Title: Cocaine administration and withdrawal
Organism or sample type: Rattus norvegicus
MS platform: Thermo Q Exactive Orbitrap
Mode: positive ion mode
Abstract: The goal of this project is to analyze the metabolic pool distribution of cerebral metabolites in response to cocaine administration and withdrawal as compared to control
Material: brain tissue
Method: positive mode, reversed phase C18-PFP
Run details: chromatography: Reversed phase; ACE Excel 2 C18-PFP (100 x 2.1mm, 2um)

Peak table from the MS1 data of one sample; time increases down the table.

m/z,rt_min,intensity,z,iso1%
409.0,0.56,3.4e4,-,-
466.9,0.56,3.2e4,-,-
525.7,0.56,3.1e4,-,-
135.0,0.57,1.1e5,-,-
248.9,0.57,9.1e4,-,-
235.9,0.57,5.1e4,-,-
142.6,0.57,5.0e4,-,-
529.2,0.57,4.4e4,-,-
416.8,0.57,3.8e4,-,-
424.9,0.57,3.7e4,-,-
417.5,0.57,3.6e4,-,-
403.5,0.57,3.4e4,-,-
262.1,0.57,3.2e4,-,-
556.3,0.57,3.2e4,-,-
652.0,0.57,3.2e4,-,-
574.6,0.57,3.2e4,-,-
552.5,0.57,3.1e4,-,-
251.1,0.58,8.4e4,-,-
265.1,0.58,7.7e4,-,-
184.3,0.58,6.9e4,-,-
514.0,0.58,5.2e4,-,-
262.9,0.58,4.7e4,-,-
177.0,0.58,4.6e4,-,-
231.0,0.58,4.6e4,-,-
249.9,0.58,3.6e4,-,-
254.9,0.58,3.5e4,-,-
256.1,0.58,3.2e4,-,-
530.2,0.58,3.2e4,-,-
558.4,0.58,3.1e4,-,-
653.4,0.58,3.1e4,-,-
215.1,0.58,8.7e4,-,-
303.0,0.58,5.8e4,-,-
300.8,0.58,5.8e4,-,-
473.9,0.58,4.7e4,-,-
173.0,0.59,3.2e4,-,-
288.9,0.59,3.1e4,-,-
183.2,0.60,9.2e4,-,-
456.9,0.60,4.8e4,-,-
540.8,0.60,4.7e4,-,-
155.0,0.60,4.4e4,-,-
554.9,0.60,4.0e4,-,-
373.0,0.60,3.5e4,-,-
298.3,0.60,3.2e4,-,-
576.7,0.60,3.1e4,-,-
168.3,0.61,9.1e4,-,-
159.1,0.61,6.6e4,-,-
766.5,0.61,5.9e4,-,-
882.3,0.61,4.3e4,-,-
553.2,0.61,3.2e4,-,-
646.6,0.62,1.2e5,1,41
394.9,0.62,7.0e4,-,-
223.2,0.62,6.6e4,-,-
834.4,0.62,6.2e4,-,-
950.4,0.62,5.8e4,-,-
367.9,0.62,5.6e4,-,-
694.3,0.62,4.7e4,-,-
716.6,0.62,4.6e4,-,-
746.8,0.62,4.4e4,-,-
830.6,0.62,3.9e4,-,-
617.1,0.62,3.7e4,-,-
487.7,0.62,3.5e4,-,-
510.7,0.62,1.3e5,1,26
426.7,0.62,1.3e5,-,-
578.7,0.62,1.3e5,1,57
594.7,0.62,1.2e5,-,-
546.8,0.62,9.2e4,1,49
698.6,0.62,8.3e4,-,-
442.7,0.62,8.2e4,-,-
109.0,0.62,7.1e4,-,-
671.7,0.62,7.1e4,-,-
310.9,0.62,6.8e4,-,-
614.8,0.62,6.6e4,1,56
530.6,0.62,6.6e4,-,-
655.8,0.62,6.3e4,-,-
850.8,0.62,6.2e4,1,51
374.9,0.62,5.7e4,-,-
496.8,0.62,5.7e4,-,-
277.0,0.62,5.7e4,-,-
284.0,0.62,5.7e4,-,-
571.7,0.62,5.5e4,-,-
261.0,0.62,5.0e4,-,-
868.4,0.62,4.9e4,-,-
687.7,0.62,4.9e4,-,-
993.4,0.62,4.8e4,-,-
814.7,0.62,4.5e4,-,-
596.3,0.62,4.2e4,-,-
227.1,0.62,4.1e4,-,-
458.8,0.62,3.8e4,-,-
641.8,0.62,3.8e4,-,-
542.8,0.62,3.7e4,-,-
621.7,0.62,3.6e4,-,-
816.7,0.62,3.3e4,-,-
666.1,0.62,3.3e4,-,-
983.6,0.62,3.3e4,-,-
598.2,0.62,3.2e4,-,-
858.6,0.62,3.1e4,-,-
570.7,0.62,3.1e4,-,-
359.0,0.63,1.4e5,-,-
243.0,0.63,1.3e5,-,-
232.1,0.63,1.0e5,-,-
662.7,0.63,9.8e4,1,47
526.7,0.63,8.8e4,1,51
519.8,0.63,8.7e4,-,-
603.9,0.63,8.5e4,-,-
714.6,0.63,8.3e4,1,65
730.7,0.63,8.1e4,-,-
746.3,0.63,7.8e4,-,-
512.7,0.63,7.7e4,-,-
462.7,0.63,7.4e4,-,-
630.5,0.63,7.4e4,1,52
578.0,0.63,7.3e4,-,-
648.6,0.63,7.1e4,-,-
619.7,0.63,6.9e4,1,45
544.9,0.63,6.9e4,1,42
451.9,0.63,6.6e4,-,-
682.3,0.63,6.5e4,-,-
535.9,0.63,6.1e4,-,-
435.9,0.63,5.9e4,-,-
635.6,0.63,5.8e4,-,-
528.8,0.63,5.7e4,-,-
771.7,0.63,5.5e4,-,-
580.9,0.63,5.5e4,-,-
672.9,0.63,5.4e4,-,-
989.6,0.63,5.3e4,-,-
480.6,0.63,5.3e4,-,-
85.1,0.63,5.0e4,-,-
667.1,0.63,4.8e4,-,-
654.7,0.63,4.7e4,-,-
553.8,0.63,4.7e4,-,-
807.5,0.63,4.7e4,-,-
344.7,0.63,4.6e4,-,-
781.9,0.63,4.5e4,-,-
958.7,0.63,4.5e4,-,-
665.6,0.63,4.3e4,-,-
701.0,0.63,4.2e4,-,-
605.7,0.63,4.1e4,-,-
901.9,0.63,4.0e4,-,-
791.9,0.63,3.9e4,-,-
626.7,0.63,3.9e4,-,-
537.9,0.63,3.8e4,-,-
939.7,0.63,3.8e4,-,-
891.8,0.63,3.8e4,-,-
650.9,0.63,3.7e4,-,-
677.4,0.63,3.6e4,-,-
957.5,0.63,3.6e4,-,-
420.0,0.63,3.4e4,-,-
727.6,0.63,3.4e4,-,-
468.0,0.63,3.1e4,-,-
280.9,0.64,1.2e5,-,-
189.2,0.64,1.1e5,-,-
954.2,0.64,8.7e4,1,71
935.6,0.64,8.5e4,-,-
842.0,0.64,8.1e4,-,-
613.4,0.64,8.1e4,-,-
863.8,0.64,7.7e4,-,-
568.8,0.64,7.6e4,1,57
749.4,0.64,7.6e4,1,71
720.2,0.64,7.5e4,-,-
916.5,0.64,7.5e4,-,-
921.3,0.64,7.4e4,-,-
878.6,0.64,7.3e4,1,54
884.8,0.64,7.2e4,1,74
736.0,0.64,7.1e4,-,-
723.7,0.64,7.0e4,-,-
218.1,0.64,7.0e4,-,-
968.4,0.64,7.0e4,-,-
564.8,0.64,7.0e4,-,-
930.3,0.64,6.9e4,-,-
952.3,0.64,6.9e4,-,-
752.4,0.64,6.9e4,-,-
784.1,0.64,6.8e4,-,-
753.7,0.64,6.8e4,-,-
990.8,0.64,6.8e4,-,-
744.7,0.64,6.8e4,-,-
505.9,0.64,6.7e4,-,-
882.7,0.64,6.4e4,1,62
561.1,0.64,6.4e4,-,-
914.4,0.64,6.4e4,1,68
854.3,0.64,6.4e4,1,72
850.4,0.64,6.3e4,-,-
573.9,0.64,6.3e4,1,41
995.5,0.64,6.3e4,-,-
542.1,0.64,6.2e4,-,-
675.0,0.64,6.2e4,-,-
757.4,0.64,6.2e4,-,-
840.7,0.64,6.2e4,-,-
685.0,0.64,6.1e4,-,-
633.9,0.64,6.1e4,1,54
499.0,0.64,6.0e4,-,-
781.6,0.64,6.0e4,-,-
516.7,0.64,5.9e4,-,-
894.9,0.64,5.9e4,-,-
822.3,0.64,5.9e4,1,72
591.0,0.64,5.9e4,1,44
708.2,0.64,5.8e4,-,-
904.3,0.64,5.8e4,-,-
788.8,0.64,5.8e4,-,-
829.2,0.64,5.8e4,1,84
965.1,0.64,5.8e4,-,-
651.8,0.64,5.8e4,-,-
862.2,0.64,5.8e4,1,66
820.9,0.64,5.7e4,-,-
584.0,0.64,5.7e4,-,-
972.4,0.64,5.7e4,-,-
811.0,0.64,5.7e4,-,-
803.7,0.64,5.6e4,-,-
666.6,0.64,5.6e4,-,-
704.6,0.64,5.6e4,-,-
582.7,0.64,5.6e4,-,-
928.2,0.64,5.6e4,-,-
702.1,0.64,5.5e4,-,-
909.6,0.64,5.5e4,-,-
780.6,0.64,5.4e4,-,-
710.0,0.64,5.4e4,-,-
610.3,0.64,5.4e4,-,-
839.6,0.64,5.4e4,-,-
696.9,0.64,5.4e4,-,-
548.7,0.64,5.4e4,-,-
637.8,0.64,5.4e4,-,-
964.0,0.64,5.3e4,-,-
864.3,0.64,5.3e4,-,-
844.4,0.64,5.3e4,1,81
618.6,0.64,5.3e4,-,-
463.8,0.64,5.3e4,-,-
955.5,0.64,5.2e4,-,-
444.9,0.64,5.2e4,-,-
778.8,0.64,5.1e4,1,65
785.5,0.64,5.1e4,-,-
717.8,0.64,5.1e4,-,-
875.6,0.64,5.1e4,-,-
876.8,0.64,5.0e4,-,-
712.4,0.64,5.0e4,-,-
660.9,0.64,5.0e4,-,-
976.3,0.64,4.8e4,-,-
645.0,0.64,4.7e4,-,-
575.6,0.64,4.4e4,-,-
600.0,0.64,4.4e4,-,-
657.1,0.64,4.4e4,-,-
200.2,0.64,4.4e4,-,-
859.6,0.64,4.3e4,-,-
658.0,0.64,4.2e4,-,-
814.1,0.64,4.2e4,-,-
531.5,0.64,4.1e4,-,-
504.9,0.64,4.1e4,-,-
581.9,0.64,4.1e4,-,-
586.2,0.64,4.1e4,-,-
639.8,0.64,4.0e4,-,-
783.1,0.64,4.0e4,-,-
945.9,0.64,3.9e4,1,87
773.4,0.64,3.7e4,-,-
638.8,0.64,3.7e4,-,-
378.9,0.64,3.7e4,-,-
658.9,0.64,3.6e4,-,-
549.9,0.64,3.5e4,-,-
609.2,0.64,3.5e4,-,-
436.9,0.64,3.4e4,-,-
852.5,0.64,3.2e4,-,-
660.0,0.64,3.1e4,-,-
180.1,0.64,1.3e5,-,-
856.8,0.64,9.7e4,-,-
973.8,0.64,8.7e4,1,61
866.8,0.64,8.5e4,1,81
933.5,0.64,8.4e4,1,56
735.0,0.64,8.3e4,-,-
799.9,0.64,7.9e4,1,54
872.6,0.64,7.7e4,-,-
923.4,0.64,7.5e4,1,67
922.1,0.64,7.2e4,-,-
937.9,0.64,7.2e4,1,79
815.2,0.64,7.2e4,-,-
832.3,0.64,7.2e4,1,84
737.9,0.64,7.1e4,-,-
739.5,0.64,7.1e4,1,37
777.3,0.64,7.0e4,-,-
829.7,0.64,7.0e4,-,-
958.1,0.64,7.0e4,-,-
759.6,0.64,6.9e4,-,-
942.7,0.64,6.8e4,1,76
825.5,0.64,6.7e4,-,-
763.8,0.64,6.7e4,1,57
912.3,0.64,6.7e4,-,-
910.3,0.64,6.7e4,1,75
709.1,0.64,6.5e4,-,-
892.5,0.64,6.5e4,1,70
794.3,0.64,6.5e4,-,-
947.4,0.64,6.5e4,-,-
315.9,0.64,6.5e4,-,-
669.1,0.64,6.5e4,-,-
905.3,0.64,6.4e4,1,70
820.1,0.64,6.3e4,-,-
760.7,0.64,6.3e4,-,-
861.7,0.64,6.3e4,1,74
682.7,0.64,6.2e4,1,66
748.4,0.64,6.2e4,-,-
745.9,0.64,6.1e4,-,-
978.5,0.64,6.1e4,1,89
507.0,0.64,6.1e4,-,-
732.6,0.64,6.1e4,-,-
949.4,0.64,6.1e4,-,-
798.8,0.64,6.0e4,-,-
809.5,0.64,6.0e4,1,51
966.6,0.64,5.9e4,1,75
999.1,0.64,5.8e4,-,-
804.4,0.64,5.8e4,-,-
997.0,0.64,5.8e4,1,88
900.5,0.64,5.8e4,-,-
826.3,0.64,5.8e4,-,-
877.4,0.64,5.7e4,-,-
886.5,0.64,5.7e4,-,-
805.3,0.64,5.7e4,-,-
724.9,0.64,5.7e4,-,-
918.0,0.64,5.6e4,1,74
736.9,0.64,5.6e4,-,-
818.0,0.64,5.5e4,-,-
629.7,0.64,5.5e4,-,-
903.5,0.64,5.4e4,-,-
962.9,0.64,5.4e4,-,-
758.7,0.64,5.4e4,-,-
632.7,0.64,5.4e4,-,-
756.3,0.64,5.3e4,-,-
881.0,0.64,5.3e4,-,-
660.6,0.64,5.2e4,-,-
786.6,0.64,5.2e4,-,-
779.5,0.64,5.2e4,-,-
913.8,0.64,5.1e4,-,-
572.8,0.64,5.1e4,-,-
681.7,0.64,5.1e4,-,-
710.7,0.64,5.1e4,-,-
874.6,0.64,5.0e4,-,-
774.3,0.64,5.0e4,-,-
755.4,0.64,5.0e4,-,-
601.5,0.64,4.9e4,-,-
898.6,0.64,4.9e4,1,91
585.2,0.64,4.8e4,-,-
811.5,0.64,4.8e4,-,-
713.7,0.64,4.8e4,-,-
957.0,0.64,4.7e4,-,-
628.8,0.64,4.7e4,-,-
996.1,0.64,4.6e4,-,-
772.2,0.64,4.6e4,-,-
652.5,0.64,4.6e4,-,-
869.6,0.64,4.5e4,-,-
994.8,0.64,4.5e4,-,-
951.5,0.64,4.5e4,-,-
971.6,0.64,4.5e4,-,-
695.0,0.64,4.4e4,-,-
994.0,0.64,4.3e4,-,-
686.5,0.64,4.3e4,-,-
677.9,0.64,4.2e4,-,-
576.8,0.64,4.2e4,-,-
627.7,0.64,4.2e4,-,-
776.2,0.64,4.2e4,-,-
889.7,0.64,4.1e4,-,-
849.8,0.64,4.0e4,-,-
136.3,0.64,4.0e4,-,-
890.6,0.64,3.9e4,-,-
503.0,0.64,3.8e4,-,-
720.7,0.64,3.8e4,-,-
693.5,0.64,3.8e4,-,-
891.4,0.64,3.6e4,-,-
796.1,0.64,3.6e4,-,-
593.9,0.64,3.3e4,-,-
224.1,0.65,7.3e4,-,-
238.1,0.65,7.2e4,-,-
870.9,0.65,6.3e4,-,-
902.8,0.65,6.3e4,-,-
925.6,0.65,5.8e4,1,86
338.3,0.65,5.6e4,-,-
896.8,0.65,5.3e4,-,-
898.2,0.65,5.2e4,-,-
908.3,0.65,5.1e4,1,84
845.7,0.65,4.8e4,-,-
718.9,0.65,4.8e4,-,-
664.7,0.65,4.7e4,-,-
622.8,0.65,4.3e4,-,-
892.9,0.65,4.2e4,-,-
809.0,0.65,3.7e4,-,-
676.4,0.65,3.7e4,-,-
747.3,0.65,3.4e4,-,-
971.1,0.65,3.3e4,-,-
201.1,0.66,1.1e5,-,-
454.7,0.66,8.7e4,-,-
959.6,0.66,8.6e4,1,63
231.0,0.66,7.9e4,-,-
982.7,0.66,7.7e4,-,-
725.7,0.66,6.7e4,1,64
762.4,0.66,6.1e4,-,-
944.9,0.66,6.0e4,-,-
977.8,0.66,5.7e4,-,-
539.9,0.66,5.7e4,-,-
878.1,0.66,5.6e4,-,-
901.3,0.66,5.5e4,-,-
449.6,0.66,5.2e4,-,-
986.3,0.66,5.0e4,-,-
842.8,0.66,4.9e4,-,-
933.0,0.66,4.6e4,-,-
865.2,0.66,4.2e4,-,-
856.0,0.66,4.1e4,-,-
918.5,0.66,3.5e4,-,-
731.9,0.66,3.5e4,-,-
